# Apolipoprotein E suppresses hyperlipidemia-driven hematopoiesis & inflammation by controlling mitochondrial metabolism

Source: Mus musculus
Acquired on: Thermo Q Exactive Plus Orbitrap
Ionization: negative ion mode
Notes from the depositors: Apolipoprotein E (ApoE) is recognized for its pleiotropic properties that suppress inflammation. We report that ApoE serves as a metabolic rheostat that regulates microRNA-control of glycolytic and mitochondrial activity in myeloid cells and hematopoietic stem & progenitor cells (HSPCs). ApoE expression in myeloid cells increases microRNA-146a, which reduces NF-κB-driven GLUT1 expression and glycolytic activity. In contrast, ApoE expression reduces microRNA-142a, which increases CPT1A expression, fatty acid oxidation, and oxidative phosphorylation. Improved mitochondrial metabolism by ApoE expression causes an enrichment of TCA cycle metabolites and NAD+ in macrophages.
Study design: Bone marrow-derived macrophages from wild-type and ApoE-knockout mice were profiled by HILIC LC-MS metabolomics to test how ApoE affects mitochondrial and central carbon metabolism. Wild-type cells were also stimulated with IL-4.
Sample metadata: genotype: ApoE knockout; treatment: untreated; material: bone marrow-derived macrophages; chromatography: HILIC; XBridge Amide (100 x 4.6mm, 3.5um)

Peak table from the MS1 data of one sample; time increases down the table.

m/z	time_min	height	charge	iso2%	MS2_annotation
89.0247	4.48	2.7e6	-	-
61.9883	4.53	9.0e7	-	-
89.0248	4.53	2.5e6	-	-
61.9883	4.59	7.9e7	-	-
162.9401	4.59	2.8e6	-	-
119.0351	4.62	1.1e7	1	-
88.0407	4.62	1.4e6	-	-
60.0171	4.68	4.5e6	-	-
128.0354	4.74	1.4e6	-	-	C5H6NO3-
65.0145	4.74	1.3e6	-	-
60.0171	4.76	4.5e6	-	-
134.8948	4.79	1.9e7	-	-
136.8919	4.79	6.4e6	-	-
135.8949	4.79	2.0e6	-	-
89.0247	4.91	2.4e6	-	-
69.0095	4.94	1.2e6	-	-
88.0407	4.99	1.3e6	-	-
115.0038	5.05	3.2e6	1	-	C4H3O4-
159.0664	5.20	3.2e6	1	-
265.0750	5.20	3.1e6	-	-
116.9287	5.20	1.4e6	-	-
72.9932	5.20	1.1e6	-	-
60.0171	5.23	4.3e6	-	-
89.0247	5.23	2.2e6	-	-
159.1028	5.25	2.8e6	1	-
80.9171	5.31	2.7e6	-	-
78.9191	5.31	2.7e6	-	-
241.1447	5.34	2.8e6	1	-
145.0871	5.34	2.7e6	-	-
134.8949	5.37	2.2e6	-	-
157.0871	5.43	4.9e6	1	-
119.0351	5.45	9.9e6	-	-
134.8948	5.45	2.4e6	-	-
80.9171	5.48	3.5e6	-	-
60.0171	5.57	4.4e6	-	-
80.9171	5.60	3.8e6	-	-
78.9191	5.60	3.6e6	-	-
121.0296	5.68	1.1e7	1	-
183.1028	5.68	1.4e6	1	-
155.0019	5.71	4.9e6	-	-
65.0145	5.77	1.7e6	-	-
69.0095	5.77	1.1e6	-	-
145.0508	5.80	1.9e7	1	1
119.0350	5.80	9.4e6	-	-
60.0171	5.80	4.5e6	1	-
145.0871	5.80	3.3e6	1	-
131.0715	5.80	3.1e6	-	-
60.0171	5.82	4.3e6	1	-
173.1185	5.88	1.0e7	1	-
88.0407	5.88	1.4e6	-	-
143.0715	5.97	3.6e6	1	-
227.1291	5.99	3.8e6	1	-
131.0715	6.05	5.9e6	-	-
87.0090	6.05	3.1e6	-	-
229.1446	6.05	2.7e6	1	-
161.0821	6.05	1.5e6	1	-
227.0927	6.05	1.1e6	1	-
157.0508	6.08	3.2e6	1	-
185.0821	6.08	2.2e6	1	-
189.1134	6.08	2.1e6	1	-
133.0508	6.14	4.7e6	1	-
89.0247	6.17	3.1e6	-	-
203.0927	6.20	1.4e6	1	-
87.0090	6.23	3.9e6	-	-
60.0171	6.25	4.3e6	-	-
187.0978	6.25	1.9e6	1	-
119.0351	6.28	1.1e7	-	-
131.0715	6.31	5.7e6	1	1
147.0664	6.31	1.1e6	-	-
89.0247	6.37	3.4e6	-	-
171.0665	6.37	2.7e6	1	-
87.0090	6.40	3.9e6	1	-
179.0384	6.40	1.3e6	1	-	C6H11O4S-
141.0171	6.46	2.5e7	1	-
156.9910	6.46	1.0e7	-	-
117.0558	6.48	4.3e6	1	-
88.0407	6.51	1.5e6	-	-
116.0718	6.51	1.4e6	-	-	C5H10NO2-
155.0020	6.54	5.6e6	-	-
89.0247	6.54	3.8e6	-	-
94.9809	6.54	1.1e6	-	-
112.0517	6.54	1.1e6	-	-
129.0559	6.57	4.4e6	1	-
217.0032	6.60	2.0e6	-	-
158.9392	6.60	1.2e6	-	-
201.0257	6.60	1.1e6	1	15
160.9357	6.68	1.9e6	-	-
164.8392	6.74	1.1e7	-	-
162.8427	6.74	8.1e6	-	-
163.8406	6.74	7.3e6	-	-
165.8376	6.74	7.2e6	-	-
166.8358	6.74	5.8e6	-	-
105.0172	6.74	4.6e6	-	-
167.8346	6.74	2.3e6	-	-
121.0314	6.74	2.0e6	1	-
104.0209	6.74	1.9e6	-	-
138.9878	6.74	1.4e6	-	-
168.8323	6.74	1.3e6	-	-
88.0407	6.77	1.5e6	-	-
134.8948	6.80	8.7e6	-	-
